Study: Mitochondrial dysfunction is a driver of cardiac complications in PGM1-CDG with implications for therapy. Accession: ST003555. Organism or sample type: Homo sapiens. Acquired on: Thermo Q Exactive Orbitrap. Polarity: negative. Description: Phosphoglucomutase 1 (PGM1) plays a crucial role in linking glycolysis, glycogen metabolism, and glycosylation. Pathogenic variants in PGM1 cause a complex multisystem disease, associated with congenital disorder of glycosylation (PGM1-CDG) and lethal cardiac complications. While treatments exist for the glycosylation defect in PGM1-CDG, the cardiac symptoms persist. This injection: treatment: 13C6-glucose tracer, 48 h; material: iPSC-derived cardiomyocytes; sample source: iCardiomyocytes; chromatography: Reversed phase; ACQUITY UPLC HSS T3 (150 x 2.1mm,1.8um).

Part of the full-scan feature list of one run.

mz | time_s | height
116.929 | 407 | 1.6e7
135.040 | 407 | 1.0e7
151.062 | 407 | 4.2e6
119.035 | 409 | 4.5e6
133.034 | 410 | 8.0e6
133.034 | 413 | 9.8e6
136.044 | 413 | 6.5e6
134.037 | 414 | 1.7e7
135.040 | 414 | 1.4e7
214.033 | 419 | 1.0e6
90.047 | 419 | 9.8e5
89.044 | 419 | 6.8e5
88.040 | 420 | 1.1e6
249.978 | 420 | 9.2e5
216.040 | 420 | 9.1e5
91.050 | 420 | 6.8e5
289.056 | 420 | 5.2e5
141.017 | 420 | 1.5e7
250.981 | 420 | 5.8e5
133.034 | 421 | 1.2e7
136.044 | 421 | 7.8e6
114.056 | 421 | 2.3e6
248.969 | 421 | 1.1e6
247.971 | 421 | 9.5e5
250.975 | 421 | 8.8e5
217.043 | 421 | 7.4e5
290.059 | 421 | 5.4e5
251.979 | 421 | 6.7e5
119.035 | 423 | 4.9e6
155.002 | 430 | 5.8e6
115.921 | 431 | 4.3e6
155.002 | 433 | 6.5e6
115.921 | 435 | 4.4e6
174.955 | 435 | 6.7e5
220.960 | 438 | 1.3e6
177.968 | 438 | 1.2e6
151.063 | 438 | 8.2e5
184.896 | 438 | 5.4e5
140.108 | 440 | 2.3e6
302.963 | 441 | 9.0e5
155.002 | 441 | 7.3e6
98.061 | 441 | 5.2e5
119.035 | 443 | 6.0e6
221.958 | 446 | 2.1e6
306.192 | 446 | 5.5e5
303.960 | 451 | 1.4e6
353.942 | 453 | 5.5e5
290.953 | 456 | 9.2e5
271.940 | 457 | 3.7e6
155.002 | 458 | 8.7e6
127.001 | 458 | 4.0e6
270.942 | 458 | 7.9e5
236.976 | 462 | 1.4e6
280.176 | 462 | 7.1e5
300.126 | 462 | 1.8e6
262.166 | 462 | 1.5e6
85.030 | 464 | 5.6e5
115.921 | 465 | 6.0e6
132.067 | 465 | 5.2e5
96.970 | 466 | 9.2e6
155.002 | 466 | 9.1e6
119.035 | 466 | 5.7e6
322.186 | 466 | 2.1e6
212.910 | 466 | 1.3e6
237.974 | 466 | 8.5e5
238.969 | 467 | 1.8e6
236.971 | 467 | 1.3e7
213.908 | 467 | 2.4e6
273.038 | 470 | 1.5e6
155.002 | 471 | 8.9e6
174.113 | 472 | 1.0e6
547.121 | 474 | 2.3e6
487.100 | 476 | 7.6e5
175.962 | 476 | 6.0e5
236.971 | 476 | 1.3e7
155.002 | 476 | 8.9e6
208.950 | 476 | 4.8e6
118.030 | 476 | 7.6e5
160.893 | 476 | 6.4e5
150.056 | 476 | 5.5e5
121.029 | 479 | 3.9e6
119.035 | 480 | 5.8e6
235.978 | 481 | 2.2e6
207.952 | 481 | 8.5e5
335.078 | 481 | 7.0e5
399.979 | 482 | 1.1e6
317.976 | 483 | 6.9e6
158.119 | 484 | 6.3e6
237.871 | 484 | 5.3e5
155.002 | 484 | 9.9e6
140.012 | 484 | 2.4e6
75.009 | 484 | 1.7e6
147.020 | 484 | 1.1e6
154.087 | 484 | 7.9e5
219.979 | 484 | 6.4e5
445.053 | 485 | 3.9e6
122.025 | 485 | 3.3e6
218.981 | 485 | 7.0e5
238.870 | 485 | 5.5e5
236.971 | 485 | 1.3e7
96.970 | 485 | 1.1e7
218.140 | 485 | 2.1e6
94.981 | 485 | 1.8e6
172.958 | 485 | 7.9e5
450.070 | 485 | 5.8e5
159.122 | 485 | 5.6e5
130.087 | 485 | 5.3e5
240.121 | 486 | 6.7e5
280.168 | 486 | 6.4e5
318.979 | 487 | 6.0e5
318.973 | 487 | 1.8e6
103.040 | 488 | 7.7e6
240.870 | 488 | 8.0e5
222.015 | 488 | 5.3e5
155.002 | 488 | 1.0e7
316.978 | 488 | 4.7e6
171.028 | 488 | 5.5e5
156.001 | 488 | 5.4e5
96.970 | 490 | 1.2e7
398.981 | 490 | 9.4e5
295.911 | 490 | 7.5e5
178.973 | 491 | 3.0e6
223.020 | 491 | 2.8e6
185.043 | 491 | 2.2e6
134.047 | 491 | 9.7e5
201.071 | 491 | 6.7e5
305.022 | 491 | 6.6e5
299.005 | 491 | 6.6e5
186.885 | 491 | 5.3e5
87.009 | 491 | 3.1e6
201.025 | 491 | 2.0e6
114.934 | 491 | 1.7e6
99.926 | 491 | 1.4e6
156.991 | 491 | 1.3e6
169.012 | 491 | 9.8e5
162.893 | 491 | 9.4e5
237.971 | 491 | 6.0e5
156.895 | 491 | 6.0e5
260.975 | 491 | 5.4e5
240.968 | 491 | 5.2e5
96.970 | 492 | 1.4e7
145.062 | 492 | 1.3e6
217.003 | 492 | 4.5e6
100.934 | 492 | 1.8e6
159.894 | 494 | 5.9e5
115.921 | 494 | 9.6e6
117.929 | 494 | 4.0e6
118.927 | 494 | 9.7e5
295.929 | 496 | 7.0e5
293.932 | 497 | 2.1e6
292.934 | 497 | 7.2e5
213.926 | 498 | 2.3e6
116.972 | 499 | 3.0e6
298.142 | 499 | 2.5e6
130.957 | 499 | 1.9e6
118.969 | 499 | 1.0e6
184.906 | 499 | 8.2e5
160.999 | 499 | 5.7e5
134.895 | 499 | 9.0e6
211.929 | 499 | 7.0e6
165.837 | 499 | 5.2e6
130.944 | 499 | 3.7e6
134.895 | 502 | 1.5e7
189.882 | 502 | 3.6e6
128.871 | 502 | 1.5e6
132.954 | 502 | 7.2e5
124.895 | 502 | 5.0e5
92.928 | 503 | 2.2e6
94.925 | 503 | 1.8e6
194.095 | 504 | 1.4e6
188.882 | 504 | 5.2e5
330.132 | 505 | 7.0e5
163.840 | 506 | 9.3e6
165.837 | 506 | 9.2e6
210.931 | 506 | 6.8e6
187.885 | 506 | 5.9e6
162.842 | 506 | 5.8e6
127.874 | 506 | 4.2e6
167.834 | 506 | 3.0e6
129.871 | 506 | 2.8e6
186.887 | 506 | 2.2e6
272.155 | 506 | 2.0e6
212.927 | 506 | 2.0e6
132.923 | 506 | 1.2e6
188.884 | 506 | 1.2e6
214.924 | 506 | 1.1e6
130.868 | 506 | 9.4e5
191.879 | 506 | 5.9e5
190.879 | 506 | 5.2e5
215.033 | 506 | 5.0e5
166.835 | 507 | 1.9e6
232.087 | 507 | 1.3e6
212.928 | 507 | 9.6e5
234.084 | 507 | 8.3e5
168.832 | 507 | 7.5e5
136.892 | 508 | 8.9e6
131.866 | 508 | 9.8e5
132.946 | 509 | 3.2e6
136.892 | 510 | 1.1e7
166.836 | 510 | 1.3e6
